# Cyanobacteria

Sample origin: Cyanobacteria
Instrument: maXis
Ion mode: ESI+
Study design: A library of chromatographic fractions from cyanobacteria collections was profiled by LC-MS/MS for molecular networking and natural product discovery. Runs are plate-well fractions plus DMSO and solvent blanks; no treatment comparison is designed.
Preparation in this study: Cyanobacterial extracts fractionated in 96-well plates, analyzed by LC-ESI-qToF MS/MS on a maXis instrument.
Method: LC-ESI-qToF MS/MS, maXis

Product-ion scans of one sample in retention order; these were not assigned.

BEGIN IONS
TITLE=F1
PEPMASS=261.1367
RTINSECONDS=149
136.951 57
162.971 100
178.940 92
179.961 79
180.944 96
184.026 60
198.984 58
201.132 75
201.975 67
259.117 97
END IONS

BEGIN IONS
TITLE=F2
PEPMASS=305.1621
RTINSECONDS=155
198.962 7
202.962 9
227.902 8
229.072 13
230.013 9
230.959 11
243.154 9
265.045 7
303.143 11
305.158 100
END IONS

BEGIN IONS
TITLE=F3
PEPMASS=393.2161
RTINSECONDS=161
236.047 59
236.943 57
252.939 72
265.114 56
303.943 69
316.911 63
335.175 59
349.197 62
378.042 56
390.282 100
END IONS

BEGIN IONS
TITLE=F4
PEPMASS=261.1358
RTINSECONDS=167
48.981 66
147.114 65
178.956 60
180.988 62
183.128 60
197.028 72
197.083 62
198.979 65
199.063 64
259.115 100
END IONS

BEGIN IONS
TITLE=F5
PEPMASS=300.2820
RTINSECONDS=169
140.144 14
162.970 21
179.969 9
180.989 13
219.101 13
254.184 9
263.728 11
263.870 10
272.103 10
300.278 100
END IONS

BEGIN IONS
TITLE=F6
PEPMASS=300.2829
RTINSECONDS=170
115.086 43
140.143 69
162.971 100
163.032 51
171.125 41
184.888 42
240.987 95
257.243 60
268.885 47
283.175 57
END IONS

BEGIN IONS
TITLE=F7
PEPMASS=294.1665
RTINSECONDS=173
96.081 12
100.997 9
155.057 10
160.133 39
166.122 33
196.081 13
218.010 10
251.032 10
258.182 11
294.164 100
END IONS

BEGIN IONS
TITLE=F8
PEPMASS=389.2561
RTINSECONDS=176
136.972 9
152.940 8
230.963 9
279.091 8
308.974 20
311.115 8
314.311 8
371.082 8
371.147 8
389.251 100
END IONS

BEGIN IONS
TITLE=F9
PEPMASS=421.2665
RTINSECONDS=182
145.015 5
147.080 6
161.133 8
259.240 17
357.241 9
367.228 8
385.237 49
386.240 17
403.247 100
404.251 27
END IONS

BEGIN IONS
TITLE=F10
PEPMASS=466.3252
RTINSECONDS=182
158.078 11
211.151 20
319.243 13
337.250 29
412.283 100
413.288 16
430.296 60
431.292 24
448.303 18
466.325 16
END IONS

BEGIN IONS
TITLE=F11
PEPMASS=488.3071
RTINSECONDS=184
122.105 31
243.212 35
385.234 31
402.067 32
413.327 34
414.258 39
421.283 33
427.758 34
444.247 100
470.289 51
END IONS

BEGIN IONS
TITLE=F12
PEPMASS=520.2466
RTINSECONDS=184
241.125 10
320.106 11
339.113 10
363.104 11
367.208 10
443.240 100
444.167 11
444.244 27
504.312 10
517.402 10
END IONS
